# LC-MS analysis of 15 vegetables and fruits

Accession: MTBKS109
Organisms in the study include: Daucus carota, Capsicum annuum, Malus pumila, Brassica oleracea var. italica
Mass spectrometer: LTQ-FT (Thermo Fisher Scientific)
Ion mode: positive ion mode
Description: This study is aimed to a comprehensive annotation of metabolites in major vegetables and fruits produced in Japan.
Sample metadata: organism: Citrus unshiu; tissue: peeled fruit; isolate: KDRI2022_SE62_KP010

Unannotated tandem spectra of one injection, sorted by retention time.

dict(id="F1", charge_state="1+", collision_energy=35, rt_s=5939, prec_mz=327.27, mz=[214.16,228.23,250.22,282.27,292.24,310.19], intensity=[3.66,6.25,8.61,64.40,4.48,100.00])

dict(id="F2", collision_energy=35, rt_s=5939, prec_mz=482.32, mz=[213.25,221.15,263.34,279.01,283.09,292.94,309.43,337.21,341.37,355.38,365.75,407.99,415.19,421.25,459.46,463.62,464.26,465.37], intensity=[8.53,4.87,4.98,6.97,16.56,7.14,9.08,5.44,60.64,5.96,6.99,4.79,5.96,9.80,4.81,9.57,100.00,52.93])

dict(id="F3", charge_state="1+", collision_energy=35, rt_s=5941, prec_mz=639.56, mz=[249.25,311.30,369.21,371.22,387.23,389.23,405.88,406.94,417.18,435.42,469.38,551.18,585.19,603.65,611.46,618.27,621.41,622.55], intensity=[5.67,6.43,16.58,22.02,14.26,89.84,6.37,31.47,5.21,5.77,4.90,6.38,5.25,13.93,27.32,5.22,100.00,10.77])

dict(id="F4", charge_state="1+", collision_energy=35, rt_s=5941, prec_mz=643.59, mz=[308.26,309.07,335.64,336.57,370.99,446.97,489.30,523.26,570.34,577.87,585.32,594.34,598.76,599.63,608.07,609.09,626.24,627.24], intensity=[19.08,13.53,92.48,89.65,19.68,14.48,13.65,17.92,18.13,18.24,29.47,12.79,28.32,14.58,15.48,28.05,90.33,100.00])

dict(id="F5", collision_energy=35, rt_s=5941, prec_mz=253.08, mz=[122.91,128.94,146.95,150.93,152.11,171.00,175.03,179.01,181.06,192.90,207.13,208.99,211.23,217.21,225.06,235.08,238.18,253.15], intensity=[6.84,6.18,4.10,100.00,7.03,6.56,5.14,6.75,4.01,5.69,11.81,3.87,4.63,5.84,17.94,34.69,15.14,40.82])

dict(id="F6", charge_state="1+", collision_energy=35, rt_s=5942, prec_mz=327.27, mz=[213.58,214.36,228.12,250.20,282.30,300.34,310.21], intensity=[3.04,4.63,5.34,10.89,65.23,3.33,100.00])

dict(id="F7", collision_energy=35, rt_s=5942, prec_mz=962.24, mz=[353.36,384.89,429.25,514.53,571.19,584.61,632.27,643.17,647.38,659.56,727.94,789.27,807.54,845.65,864.64,916.16,917.59,943.56], intensity=[35.57,18.98,21.95,25.27,20.28,49.71,33.40,18.63,30.22,22.02,23.28,21.72,24.15,21.81,40.33,20.09,34.55,100.00])

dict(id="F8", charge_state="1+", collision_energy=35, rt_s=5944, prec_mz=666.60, mz=[291.03,311.40,314.73,406.84,417.52,429.20,445.33,555.57,566.52,579.28,593.44,597.16,607.37,617.79,621.44,635.35,648.94,649.57], intensity=[30.54,22.09,22.23,17.77,31.05,15.50,18.84,19.30,16.33,17.32,18.42,17.11,25.56,17.10,15.38,15.97,74.76,100.00])

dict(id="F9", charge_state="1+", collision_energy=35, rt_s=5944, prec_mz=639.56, mz=[204.99,249.24,311.42,332.94,369.37,371.18,373.23,387.28,388.75,389.38,406.39,407.03,425.13,509.31,563.17,607.53,611.51,621.47], intensity=[7.19,5.08,5.61,7.86,12.65,23.74,6.20,11.47,29.74,83.94,18.86,55.66,5.16,4.71,8.27,6.59,42.36,100.00])

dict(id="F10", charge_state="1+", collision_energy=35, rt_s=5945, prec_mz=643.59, mz=[215.18,266.96,305.55,327.19,334.52,335.41,336.54,337.57,355.38,359.06,459.27,523.41,583.28,585.99,598.86,601.16,626.45,627.22], intensity=[12.79,17.19,12.27,14.89,12.83,32.20,36.08,15.28,13.38,11.44,16.50,22.75,19.87,11.68,11.53,16.31,100.00,49.17])

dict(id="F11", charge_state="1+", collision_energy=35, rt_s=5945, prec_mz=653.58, mz=[200.94,215.10,233.02,243.26,333.23,355.52,371.20,373.54,383.37,384.23,390.35,401.39,402.37,403.20,587.48,619.35,636.40,637.11], intensity=[19.25,15.93,17.93,16.43,15.16,13.67,13.20,11.68,75.59,36.35,13.72,22.56,16.05,11.73,11.52,12.29,100.00,13.40])

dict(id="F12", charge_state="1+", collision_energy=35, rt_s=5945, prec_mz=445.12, mz=[203.16,205.69,303.29,311.32,357.29,375.34,379.50,381.99,383.24,387.43,400.62,407.03,410.38,414.24,427.31,428.28,429.26,430.03], intensity=[24.68,15.14,18.21,14.20,13.85,14.97,24.19,17.31,20.61,21.56,13.99,21.61,18.59,14.84,100.00,80.37,21.39,89.89])

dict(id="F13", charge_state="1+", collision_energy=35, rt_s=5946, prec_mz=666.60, mz=[297.70,323.30,337.35,355.22,363.09,417.39,433.24,445.06,477.06,505.57,507.06,519.22,593.42,623.28,625.73,631.60,645.40,649.46], intensity=[16.88,13.32,14.00,17.16,13.26,13.92,18.46,14.12,22.40,15.61,16.46,13.04,16.42,12.74,21.72,15.88,16.94,100.00])

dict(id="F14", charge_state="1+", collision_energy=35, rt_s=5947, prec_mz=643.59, mz=[224.22,265.14,282.13,335.37,336.49,339.15,409.32,516.47,539.30,569.21,573.19,596.97,597.58,608.35,611.38,624.49,625.36,626.26], intensity=[6.55,7.88,8.56,100.00,28.42,6.53,9.70,7.95,9.19,7.75,7.44,6.20,17.03,10.91,8.61,13.39,59.96,8.47])

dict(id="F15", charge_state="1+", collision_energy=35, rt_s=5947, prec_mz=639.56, mz=[188.99,311.51,325.36,369.45,371.36,387.24,389.33,404.87,405.86,407.01,509.35,563.34,593.30,603.14,611.00,611.73,621.41,622.28], intensity=[5.74,4.06,4.92,8.86,9.25,11.03,94.53,4.11,5.23,49.24,3.87,11.27,4.29,4.57,5.87,18.33,100.00,5.83])

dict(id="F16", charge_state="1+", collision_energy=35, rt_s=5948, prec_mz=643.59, mz=[265.16,335.48,336.48,370.98,463.24,467.19,496.30,514.29,523.12,581.10,586.82,591.32,594.80,608.49,613.21,615.20,626.43,627.29], intensity=[14.56,47.07,53.03,16.98,13.93,12.73,24.91,11.98,14.86,24.34,11.90,12.72,11.71,22.99,29.57,20.19,87.50,100.00])

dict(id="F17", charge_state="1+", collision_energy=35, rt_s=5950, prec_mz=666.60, mz=[233.31,279.17,291.10,311.34,324.47,476.11,504.64,578.50,580.71,590.85,592.37,595.47,608.41,620.25,631.27,647.57,648.28,649.43], intensity=[23.96,20.21,17.94,18.09,20.15,21.79,21.17,26.66,23.46,18.87,37.70,21.91,16.88,25.20,24.84,23.40,100.00,32.45])

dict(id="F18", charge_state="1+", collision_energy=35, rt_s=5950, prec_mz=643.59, mz=[197.13,249.34,321.36,335.40,336.50,423.20,455.22,564.93,569.35,576.25,585.61,590.28,594.47,597.44,607.43,611.48,625.47,643.54], intensity=[20.94,16.67,13.53,100.00,42.97,18.84,14.92,24.56,12.84,18.35,23.07,15.34,37.26,30.44,19.14,12.81,91.02,21.63])

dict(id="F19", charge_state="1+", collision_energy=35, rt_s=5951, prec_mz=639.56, mz=[247.20,265.30,282.31,333.39,369.22,371.31,372.34,373.28,388.37,389.34,390.32,406.95,407.94,594.63,611.57,612.59,621.54,622.55], intensity=[7.68,13.94,91.50,16.70,21.61,11.11,7.99,7.68,12.76,33.69,32.25,19.68,6.76,100.00,22.14,12.49,42.33,52.20])

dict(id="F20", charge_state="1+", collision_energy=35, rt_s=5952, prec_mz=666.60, mz=[296.43,311.46,326.19,412.93,552.46,578.20,594.23,602.62,603.58,605.60,606.47,610.44,613.23,617.42,620.31,629.78,630.98,648.49], intensity=[8.91,8.20,8.63,8.95,12.17,8.69,8.30,8.33,14.73,9.14,9.89,33.18,12.46,24.62,18.05,10.39,30.15,100.00])

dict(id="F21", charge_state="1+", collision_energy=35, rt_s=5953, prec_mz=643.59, mz=[283.37,309.21,335.41,336.52,351.36,370.97,372.06,373.39,378.94,395.15,446.01,468.95,511.33,557.29,565.38,569.21,583.61,625.40], intensity=[16.13,20.28,100.00,47.88,12.10,11.54,9.33,8.87,10.19,9.99,18.23,10.19,10.61,9.51,14.06,10.67,14.71,69.63])

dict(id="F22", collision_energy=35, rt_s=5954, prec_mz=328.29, mz=[214.19,228.17,249.15,250.15,282.28,292.25,300.36,310.27,328.19], intensity=[4.13,6.09,3.78,10.16,98.63,5.80,3.68,100.00,5.15])

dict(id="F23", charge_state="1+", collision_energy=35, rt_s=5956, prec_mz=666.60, mz=[351.41,394.87,457.42,473.20,499.24,580.51,583.07,587.19,608.36,614.41,619.19,622.66,625.95,626.79,632.44,633.30,650.36,651.38], intensity=[15.81,28.88,17.87,14.55,16.42,31.08,17.11,17.29,20.20,21.86,17.08,19.21,19.20,20.52,29.42,27.37,100.00,56.30])

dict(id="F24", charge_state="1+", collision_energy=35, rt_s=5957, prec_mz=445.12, mz=[191.18,192.15,207.68,239.11,255.13,271.12,277.40,283.30,329.27,353.29,357.14,399.07,409.10,417.55,426.34,427.16,428.54,429.20], intensity=[63.72,59.91,23.33,26.78,54.49,26.20,21.59,44.34,39.50,27.91,26.27,33.11,31.79,24.01,54.10,100.00,31.74,47.80])

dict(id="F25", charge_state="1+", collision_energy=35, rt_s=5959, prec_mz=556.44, mz=[301.11,371.30,539.25], intensity=[3.59,7.15,100.00])

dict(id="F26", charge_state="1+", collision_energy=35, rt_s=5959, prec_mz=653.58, mz=[200.95,205.08,341.32,355.41,371.41,373.19,383.33,389.24,401.24,431.50,579.30,593.64,599.63,607.48,617.30,618.49,619.47,635.53], intensity=[15.28,13.21,8.11,12.06,13.17,6.27,67.77,16.72,23.95,7.59,14.29,7.28,12.51,6.29,7.98,6.71,6.74,100.00])

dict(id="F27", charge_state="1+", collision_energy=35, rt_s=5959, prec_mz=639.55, mz=[247.24,265.25,282.33,333.41,369.28,371.06,387.09,388.35,389.32,390.34,407.16,408.11,594.62,604.34,611.56,612.56,621.51,622.65], intensity=[7.43,10.30,91.46,17.65,5.75,22.13,6.13,6.72,37.28,21.20,27.61,15.09,100.00,6.73,19.10,21.96,26.49,50.73])

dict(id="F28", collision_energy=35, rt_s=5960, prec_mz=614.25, mz=[221.09,265.09,289.10,303.44,307.23,314.94,320.48,333.72,415.20,539.56,550.93,568.83,570.36,572.14,578.09,595.39,596.65,597.47], intensity=[6.76,10.04,6.54,7.07,8.83,6.37,6.63,9.58,26.27,8.62,8.44,11.48,7.19,24.77,25.76,27.00,59.67,100.00])

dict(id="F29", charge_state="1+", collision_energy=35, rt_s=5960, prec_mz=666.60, mz=[308.30,337.44,371.34,390.36,441.09,500.30,537.28,555.57,580.62,601.33,608.52,619.23,627.34,631.91,633.12,649.55,650.51,651.44], intensity=[16.37,12.24,20.25,18.69,11.23,14.67,12.20,12.74,12.16,11.71,11.25,23.19,21.64,16.44,15.60,17.48,100.00,14.47])

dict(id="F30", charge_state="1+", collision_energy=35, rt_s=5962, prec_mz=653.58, mz=[201.05,215.04,219.06,233.08,333.31,355.24,369.21,371.28,373.20,383.32,389.36,401.30,403.45,439.41,579.38,599.62,618.25,635.60], intensity=[12.28,8.15,8.81,8.67,6.40,18.05,6.67,7.14,6.21,58.98,13.49,17.18,8.94,7.60,9.66,8.07,6.42,100.00])

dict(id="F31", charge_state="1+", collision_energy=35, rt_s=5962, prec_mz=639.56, mz=[247.31,249.26,282.28,333.49,369.25,371.33,372.28,387.16,389.21,390.27,406.90,408.02,594.73,599.81,611.58,612.47,621.51,622.53], intensity=[7.54,6.30,97.61,6.96,7.71,13.59,5.89,6.80,44.58,22.51,26.78,10.61,100.00,5.46,10.18,17.65,38.99,52.73])

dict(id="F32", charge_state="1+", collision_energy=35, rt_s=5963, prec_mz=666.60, mz=[282.35,335.32,417.53,430.04,453.31,507.36,578.18,601.46,608.61,611.71,619.61,623.16,624.25,627.60,632.83,633.44,650.63,651.41], intensity=[15.71,12.77,11.30,10.65,15.94,9.52,12.99,16.96,9.85,16.33,16.28,29.42,17.08,14.11,27.37,9.37,100.00,24.77])

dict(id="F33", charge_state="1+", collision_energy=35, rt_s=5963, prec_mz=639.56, mz=[282.23,283.30,333.35,334.51,335.44,371.33,372.38,373.28,389.34,390.25,391.46,408.04,567.24,594.82,595.74,605.57,622.48,623.55], intensity=[90.38,83.64,27.66,16.85,22.94,24.82,25.15,14.62,25.95,18.88,24.11,29.86,21.48,43.75,100.00,14.38,52.10,84.28])

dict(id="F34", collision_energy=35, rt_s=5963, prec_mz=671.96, mz=[307.04,380.21,387.27,417.33,429.66,439.24,519.13,535.77,569.59,583.52,597.39,598.60,629.82,635.27,636.00,653.46,654.50,661.99], intensity=[6.13,6.13,5.54,12.41,5.78,7.58,7.60,6.58,14.70,4.92,12.37,7.54,4.88,11.15,11.52,100.00,15.06,5.40])

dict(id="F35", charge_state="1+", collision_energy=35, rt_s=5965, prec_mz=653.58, mz=[186.93,200.93,219.02,233.10,327.32,333.26,355.36,383.27,387.15,389.33,401.31,403.21,579.31,593.55,599.75,617.44,618.40,635.49], intensity=[8.51,19.96,7.31,8.35,7.93,10.05,9.26,56.74,9.79,12.65,23.28,9.58,8.47,8.81,7.51,8.98,8.52,100.00])

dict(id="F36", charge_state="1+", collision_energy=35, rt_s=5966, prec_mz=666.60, mz=[249.23,254.91,261.35,389.17,390.26,439.33,477.44,552.31,581.79,590.51,621.91,623.26,626.56,634.01,644.72,649.97,650.73,651.59], intensity=[26.49,26.71,21.11,22.07,30.44,23.43,22.57,38.60,21.03,19.52,37.13,29.76,23.83,24.69,27.71,82.03,100.00,38.70])

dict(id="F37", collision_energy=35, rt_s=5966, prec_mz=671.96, mz=[265.30,267.24,321.31,327.28,353.03,355.29,419.00,448.34,567.40,610.88,616.37,618.34,635.32,639.40,640.35,653.36,654.41,655.47], intensity=[7.65,6.57,7.88,7.28,5.44,5.61,10.63,6.02,5.82,7.28,5.72,5.73,8.44,7.84,5.51,100.00,9.77,6.16])

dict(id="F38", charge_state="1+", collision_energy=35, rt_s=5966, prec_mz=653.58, mz=[200.99,204.95,215.03,247.15,319.35,327.12,333.38,355.47,371.37,383.25,384.34,389.31,401.23,406.79,600.58,618.38,635.56,636.55], intensity=[11.42,10.11,13.35,9.93,13.73,13.02,11.96,12.76,10.39,100.00,34.47,10.01,39.40,21.14,15.65,13.44,12.82,99.85])

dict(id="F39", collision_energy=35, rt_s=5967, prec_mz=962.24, mz=[295.24,343.14,367.28,369.42,441.33,463.29,496.77,521.33,607.47,625.37,642.56,705.35,755.37,832.23,903.70,943.67,944.52,946.00], intensity=[14.04,14.58,20.63,15.37,23.11,14.16,20.74,20.30,20.26,100.00,23.51,14.84,24.90,19.95,27.66,50.24,26.05,16.04])

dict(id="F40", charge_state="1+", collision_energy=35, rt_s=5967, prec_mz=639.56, mz=[189.03,216.99,249.17,283.36,311.16,341.44,353.47,369.24,371.20,387.08,389.23,406.87,495.85,563.37,579.50,603.69,611.50,621.46], intensity=[4.05,4.03,4.19,3.83,4.22,5.81,4.55,5.83,34.33,5.73,100.00,52.10,7.12,10.14,4.29,6.41,44.65,79.15])

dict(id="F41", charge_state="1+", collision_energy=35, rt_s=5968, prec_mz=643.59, mz=[199.02,230.65,335.39,336.50,385.16,399.50,459.16,463.03,563.18,568.48,577.31,590.94,607.31,608.85,615.48,625.54,626.28,627.41], intensity=[17.09,22.68,59.77,40.41,27.49,21.97,19.48,24.54,17.69,17.77,21.20,20.42,24.52,62.16,19.82,25.76,100.00,92.72])

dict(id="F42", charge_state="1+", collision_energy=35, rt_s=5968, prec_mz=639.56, mz=[247.23,265.24,282.34,333.37,369.26,371.31,372.42,388.61,389.31,390.33,406.98,408.01,594.73,604.36,611.58,612.62,621.55,622.53], intensity=[7.78,10.02,89.16,7.35,8.98,21.69,5.51,12.66,30.96,24.84,20.64,16.54,100.00,8.26,11.68,11.85,47.02,71.83])

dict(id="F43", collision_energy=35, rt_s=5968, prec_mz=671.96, mz=[265.66,417.19,419.25,481.04,492.33,540.81,551.38,572.32,583.64,597.44,607.47,613.50,625.64,627.67,635.70,637.44,653.48,654.65], intensity=[6.10,9.94,7.47,6.36,6.09,6.57,9.88,7.14,8.10,7.31,6.13,10.83,7.40,6.50,8.81,7.37,100.00,14.34])

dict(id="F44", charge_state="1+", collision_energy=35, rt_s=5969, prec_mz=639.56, mz=[265.14,282.21,283.40,333.64,335.56,370.37,390.41,391.36,406.95,408.02,409.00,469.30,567.32,595.28,595.94,606.50,622.53,623.42], intensity=[23.11,100.00,51.27,28.42,42.14,25.15,21.56,45.39,16.61,24.93,18.36,14.11,19.40,79.15,72.31,15.10,67.82,88.62])

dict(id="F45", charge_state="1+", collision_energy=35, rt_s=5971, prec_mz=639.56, mz=[204.94,283.24,312.94,340.76,369.27,371.30,387.47,389.20,406.92,411.34,509.25,551.41,563.18,583.30,611.41,612.04,621.46,622.19], intensity=[7.75,10.77,6.70,7.29,18.66,32.79,6.86,97.12,66.06,7.68,10.15,10.14,15.21,7.36,31.27,6.92,100.00,8.07])

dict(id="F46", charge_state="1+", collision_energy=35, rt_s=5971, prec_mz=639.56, mz=[247.18,282.32,333.38,370.28,371.35,372.28,387.20,388.49,389.31,390.35,406.82,407.97,566.29,594.66,611.54,612.60,621.62,622.51], intensity=[7.23,85.79,19.59,8.34,18.40,15.52,6.88,8.87,37.52,38.28,35.60,20.10,6.25,100.00,17.93,17.74,43.43,45.24])

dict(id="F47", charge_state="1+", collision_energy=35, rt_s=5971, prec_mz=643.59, mz=[335.50,336.35,337.45,344.35,345.19,355.31,445.41,447.27,459.38,503.18,559.47,561.20,584.32,591.36,603.33,608.80,625.28,626.57], intensity=[80.91,100.00,22.08,19.38,17.47,20.02,29.37,21.77,37.28,20.50,17.32,20.57,21.48,19.10,25.00,43.51,20.68,76.81])

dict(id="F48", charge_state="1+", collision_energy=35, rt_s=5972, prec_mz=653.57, mz=[187.07,201.07,214.91,333.43,341.53,355.33,356.21,371.24,383.28,384.40,389.24,401.20,402.26,612.93,618.47,630.58,635.51,636.60], intensity=[16.35,33.74,18.25,23.44,17.00,16.66,14.82,16.42,100.00,36.28,44.63,25.42,34.62,13.92,18.03,13.50,24.88,81.05])

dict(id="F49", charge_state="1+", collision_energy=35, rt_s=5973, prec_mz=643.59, mz=[335.34,336.45,353.31,355.11,371.24,372.09,391.41,397.23,435.29,443.42,453.54,529.45,555.23,585.63,597.54,624.73,625.37,626.17], intensity=[100.00,39.16,6.50,11.30,11.17,8.44,6.23,6.52,8.29,10.78,6.34,6.62,6.97,7.49,9.48,11.81,54.59,7.55])

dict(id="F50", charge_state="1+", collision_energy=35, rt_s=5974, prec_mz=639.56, mz=[249.31,283.01,337.13,369.11,370.76,371.39,385.94,387.27,388.69,389.36,406.84,493.19,563.20,565.33,593.31,597.73,611.50,621.45], intensity=[5.61,6.57,5.75,8.73,6.81,25.42,5.60,17.43,12.72,80.57,50.63,5.38,5.98,5.29,6.28,5.40,31.25,100.00])

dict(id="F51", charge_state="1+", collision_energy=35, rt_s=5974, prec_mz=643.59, mz=[223.08,267.18,335.38,336.50,355.27,397.22,440.05,459.31,463.43,577.19,581.18,595.13,597.74,600.22,609.29,626.48,627.25,628.86], intensity=[14.00,17.85,59.62,73.14,13.89,13.51,12.87,15.28,17.10,21.26,20.17,19.78,13.83,14.53,23.27,100.00,61.72,17.13])

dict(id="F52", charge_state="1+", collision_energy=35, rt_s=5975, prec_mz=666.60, mz=[279.25,311.23,336.40,387.32,389.39,399.17,415.33,417.28,439.40,607.46,618.43,621.39,623.33,630.75,632.17,635.67,648.83,649.49], intensity=[9.74,14.33,21.48,15.47,11.20,12.59,21.08,11.91,16.55,12.02,11.52,22.28,16.67,11.05,17.93,9.71,17.77,100.00])

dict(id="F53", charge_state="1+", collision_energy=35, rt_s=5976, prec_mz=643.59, mz=[191.14,249.21,333.31,335.54,336.43,371.21,372.25,406.69,415.16,445.79,513.33,555.62,569.09,583.43,597.33,607.26,625.21,625.88], intensity=[6.07,6.15,6.36,100.00,31.98,7.29,9.69,6.20,4.94,5.84,9.04,8.07,4.65,5.57,14.49,5.11,35.62,5.81])

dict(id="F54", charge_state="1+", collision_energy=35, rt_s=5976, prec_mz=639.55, mz=[217.28,282.29,333.29,369.26,371.26,372.40,373.35,389.26,390.40,407.01,408.13,594.12,594.77,609.53,611.54,612.59,621.42,622.52], intensity=[8.23,95.46,13.56,12.12,24.62,14.39,8.36,62.55,38.99,43.51,23.06,20.54,100.00,8.37,22.77,20.58,63.92,86.67])

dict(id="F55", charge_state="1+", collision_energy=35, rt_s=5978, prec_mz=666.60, mz=[228.87,311.47,319.31,484.42,537.10,543.53,566.58,585.32,592.40,609.32,610.44,615.34,617.36,630.47,631.17,634.61,648.40,649.63], intensity=[15.70,21.18,14.27,29.03,13.55,14.88,16.66,13.59,24.69,15.72,14.31,15.08,21.75,12.61,25.78,26.71,100.00,35.28])

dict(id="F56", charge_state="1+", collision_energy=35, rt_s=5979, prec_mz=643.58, mz=[247.24,256.07,295.30,308.41,309.18,335.37,336.36,467.39,495.20,555.54,576.43,584.15,585.49,597.49,607.24,625.21,625.99,626.95], intensity=[7.40,5.66,5.62,6.05,5.73,100.00,24.44,10.18,9.48,8.56,7.29,6.83,5.93,14.62,9.75,24.76,11.87,12.13])

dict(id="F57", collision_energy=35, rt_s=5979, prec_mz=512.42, mz=[327.35,495.23], intensity=[8.17,100.00])

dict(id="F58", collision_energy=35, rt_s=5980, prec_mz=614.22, mz=[220.94,307.41,309.31,315.27,378.89,415.22,423.37,484.00,522.24,568.15,572.14,573.14,578.46,579.27,582.66,595.45,596.28,597.29], intensity=[11.23,9.92,9.22,6.85,8.70,23.36,8.01,7.76,6.84,7.56,32.67,7.99,10.99,8.18,10.08,49.78,24.19,100.00])

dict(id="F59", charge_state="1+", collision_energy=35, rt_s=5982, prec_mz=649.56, mz=[245.31,311.11,323.40,351.32,367.23,369.25,395.38,411.35,427.12,537.50,575.53,589.49,591.32,593.37,613.42,615.19,631.52,632.80], intensity=[6.58,9.45,8.84,19.20,6.13,34.52,9.37,5.51,5.69,4.65,100.00,15.75,8.01,14.92,7.98,9.52,47.46,7.12])

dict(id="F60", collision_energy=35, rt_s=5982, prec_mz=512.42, mz=[300.78,327.23,407.35,495.22], intensity=[6.79,6.66,3.80,100.00])

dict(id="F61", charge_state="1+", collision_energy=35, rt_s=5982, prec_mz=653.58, mz=[201.08,219.22,233.23,333.32,355.39,369.40,371.42,383.30,384.40,389.44,390.32,401.21,402.18,605.47,612.72,618.23,635.94,636.62], intensity=[16.16,9.45,8.58,8.28,13.87,13.85,16.08,100.00,35.64,11.96,12.32,40.80,22.55,9.30,13.22,9.05,28.96,70.51])

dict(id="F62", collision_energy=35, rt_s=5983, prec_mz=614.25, mz=[271.10,279.44,295.13,303.37,305.13,306.46,307.32,308.12,415.26,530.88,564.50,572.33,578.64,583.27,585.78,595.65,596.55,597.38], intensity=[8.01,6.93,9.86,6.71,8.15,6.95,20.31,7.26,17.48,6.40,10.42,14.15,11.17,9.91,9.31,31.84,65.14,100.00])

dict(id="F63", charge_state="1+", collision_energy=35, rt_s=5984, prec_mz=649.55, mz=[237.13,251.21,295.30,323.33,351.24,369.29,391.28,481.58,489.38,512.96,574.95,575.65,591.40,593.19,603.44,613.61,631.45,649.88], intensity=[7.78,6.29,5.63,11.27,11.32,35.01,6.24,5.65,5.97,7.54,7.60,100.00,8.92,25.98,14.10,8.26,45.56,11.32])

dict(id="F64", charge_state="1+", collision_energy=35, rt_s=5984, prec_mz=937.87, mz=[417.32,430.97,435.17,447.64,589.51,615.84,626.59,635.91,643.09,683.30,697.34,849.16,867.18,877.41,879.50,903.68,907.77,919.44], intensity=[100.00,27.56,14.47,12.38,11.55,26.56,20.24,14.38,12.59,24.23,14.25,20.62,12.68,23.79,31.45,11.81,16.22,31.15])

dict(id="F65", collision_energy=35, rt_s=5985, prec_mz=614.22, mz=[306.58,307.27,308.49,314.95,356.93,371.28,550.24,553.46,555.56,564.19,567.89,572.22,573.46,578.39,579.22,595.58,596.40,597.24], intensity=[11.11,30.00,7.92,16.20,9.14,7.89,9.81,13.59,17.07,9.52,19.69,31.05,14.90,17.71,15.52,34.86,46.70,100.00])

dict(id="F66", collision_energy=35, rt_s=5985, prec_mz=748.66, mz=[265.24,295.28,363.29,367.07,409.33,495.49,659.86,664.59,686.39,687.68,688.62,692.75,694.92,699.84,713.12,717.72,730.32,731.38], intensity=[17.18,19.25,12.55,13.94,14.82,12.48,18.36,16.43,11.36,15.69,11.74,14.76,17.76,14.25,21.00,14.01,100.00,14.60])

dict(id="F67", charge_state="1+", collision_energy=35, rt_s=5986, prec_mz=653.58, mz=[201.04,214.98,229.06,323.40,333.27,341.33,355.25,369.24,371.26,383.38,389.23,401.19,403.36,443.43,579.38,599.61,634.85,635.47], intensity=[20.98,14.84,9.86,10.43,8.90,9.63,21.29,13.60,12.92,79.15,17.20,35.30,10.24,12.77,13.35,14.31,10.75,100.00])

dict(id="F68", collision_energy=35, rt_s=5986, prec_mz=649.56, mz=[237.23,245.35,311.03,323.30,351.33,369.34,527.54,535.26,561.51,575.56,587.70,589.60,593.28,603.43,613.33,631.52,632.48,649.64], intensity=[5.94,8.28,8.81,10.26,7.70,35.30,6.07,5.89,11.57,100.00,8.04,10.35,40.97,10.60,9.62,45.02,17.94,7.84])

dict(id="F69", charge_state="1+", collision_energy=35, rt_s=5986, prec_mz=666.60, mz=[321.83,366.40,385.65,390.71,406.91,451.43,552.78,569.30,583.26,601.07,608.49,610.57,622.69,626.49,627.43,632.33,650.31,651.36], intensity=[12.15,13.55,13.45,14.03,16.77,16.87,22.72,29.27,16.04,20.56,20.02,25.22,18.30,15.16,16.14,27.95,100.00,20.43])

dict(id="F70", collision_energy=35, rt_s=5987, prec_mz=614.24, mz=[231.00,305.48,306.74,307.64,309.08,317.34,341.24,415.21,499.36,513.54,567.44,572.27,573.22,577.58,578.22,595.50,596.41,597.31], intensity=[7.88,8.21,6.11,10.14,10.82,8.36,6.18,12.12,13.51,9.93,7.37,30.08,9.86,6.77,9.36,34.84,31.45,100.00])

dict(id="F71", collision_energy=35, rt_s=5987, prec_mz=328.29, mz=[228.11,250.13,282.27,300.23,310.21], intensity=[3.63,7.87,100.00,3.63,78.56])

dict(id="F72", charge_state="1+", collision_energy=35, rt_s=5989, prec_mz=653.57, mz=[201.04,215.03,219.12,233.17,265.31,323.39,355.24,369.27,373.09,383.31,389.23,401.26,406.87,443.50,599.61,617.72,634.77,635.57], intensity=[9.80,16.81,10.11,13.34,11.66,9.88,16.44,9.72,9.93,74.32,18.51,28.49,8.41,8.22,8.73,9.49,8.18,100.00])

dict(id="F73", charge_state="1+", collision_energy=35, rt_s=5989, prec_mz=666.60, mz=[238.98,323.38,361.33,415.38,417.24,454.37,520.88,533.54,542.78,559.52,583.62,604.84,609.28,622.56,632.17,633.24,650.32,651.26], intensity=[10.21,10.02,13.73,13.65,18.53,13.22,9.56,14.05,14.38,24.00,10.10,18.49,11.48,24.77,25.32,17.69,100.00,31.86])

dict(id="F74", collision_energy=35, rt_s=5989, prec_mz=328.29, mz=[145.03,214.12,250.22,282.27,292.24,300.29,310.17], intensity=[3.10,3.03,9.42,100.00,4.19,4.44,73.78])
